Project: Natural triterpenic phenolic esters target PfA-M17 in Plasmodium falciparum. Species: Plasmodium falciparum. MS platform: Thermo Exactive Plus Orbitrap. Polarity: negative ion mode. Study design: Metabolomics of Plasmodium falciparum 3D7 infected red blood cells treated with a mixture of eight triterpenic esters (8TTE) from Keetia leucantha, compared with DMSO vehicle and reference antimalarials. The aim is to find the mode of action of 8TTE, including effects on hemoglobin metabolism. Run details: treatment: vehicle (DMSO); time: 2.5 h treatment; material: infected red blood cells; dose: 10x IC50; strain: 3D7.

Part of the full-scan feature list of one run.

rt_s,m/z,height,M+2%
891,304.553,2.7e6,-
892,610.113,4.8e6,7
893,173.082,4.6e6,-
893,111.082,4.7e6,-
893,156.075,2.4e6,2
894,359.125,9.6e5,-
894,247.119,7.8e5,-
895,174.953,5.0e5,-
895,282.208,4.1e6,-
895,345.276,3.1e6,-
895,143.071,2.3e6,21
895,345.240,1.4e6,-
895,300.182,7.3e5,-
897,232.155,3.4e6,-
897,279.107,8.1e5,-
898,347.171,3.7e6,-
898,333.192,8.4e5,-
899,406.245,1.5e6,-
900,188.093,2.0e6,-
900,657.942,3.2e6,4
900,402.250,2.6e6,3
900,238.072,5.3e5,-
900,337.035,4.8e5,-
901,402.011,3.0e6,-
901,240.485,8.0e5,-
901,503.960,6.9e5,-
901,362.603,5.0e5,-
902,188.093,2.8e6,-
902,354.984,7.8e5,-
902,217.072,2.8e6,-
902,225.113,1.7e6,-
902,316.213,1.2e6,-
902,388.271,6.5e5,-
902,266.134,5.3e5,-
903,156.103,4.6e6,-
904,156.946,2.6e6,-
904,264.951,2.1e6,-
904,547.734,1.7e6,-
904,242.213,1.4e6,-
904,286.166,1.0e6,15
905,328.249,4.0e6,-
905,264.137,1.6e6,-
905,396.994,8.0e5,-
905,217.072,4.5e6,1
905,191.020,2.9e6,-
905,579.027,2.1e6,4
905,747.937,5.0e5,-
906,159.066,1.0e6,-
906,354.974,6.4e5,-
906,189.077,1.2e6,-
906,706.875,6.9e5,-
907,202.108,1.2e6,-
907,290.949,6.7e5,-
907,552.894,5.6e5,-
907,796.871,5.0e5,-
908,191.092,2.6e6,-
908,241.314,1.4e6,-
908,998.079,6.8e5,-
908,204.124,5.4e5,-
908,264.339,4.8e5,-
908,171.066,1.6e6,-
908,184.986,1.2e6,-
909,264.944,3.7e6,-
909,264.946,3.6e6,-
909,159.066,2.8e6,-
909,202.108,1.6e6,-
909,247.119,5.5e5,-
909,265.071,5.5e5,-
909,191.092,3.2e6,-
909,933.330,1.9e6,13
909,264.984,8.3e5,-
909,264.922,5.8e5,-
909,169.087,5.4e5,-
910,397.307,1.3e6,-
910,642.126,9.6e5,-
910,137.024,3.5e6,-
910,258.208,1.7e6,-
910,534.197,8.0e5,-
911,288.182,4.7e6,-
911,286.934,1.5e6,-
911,182.988,8.3e5,-
912,200.129,1.0e6,-
912,203.093,7.9e5,-
912,198.114,5.0e5,-
912,272.223,9.6e5,-
912,298.202,5.7e5,-
913,143.071,3.6e6,-
913,230.176,6.0e5,-
913,214.181,3.7e6,-
913,350.921,2.4e6,-
913,170.082,2.1e6,-
914,296.187,2.2e6,-
914,256.228,1.0e6,-
914,162.982,8.3e5,-
915,185.082,4.7e6,-
915,239.093,7.7e5,-
915,418.955,6.2e5,-
915,372.239,5.2e5,-
916,302.234,1.5e6,-
916,428.132,7.4e5,-
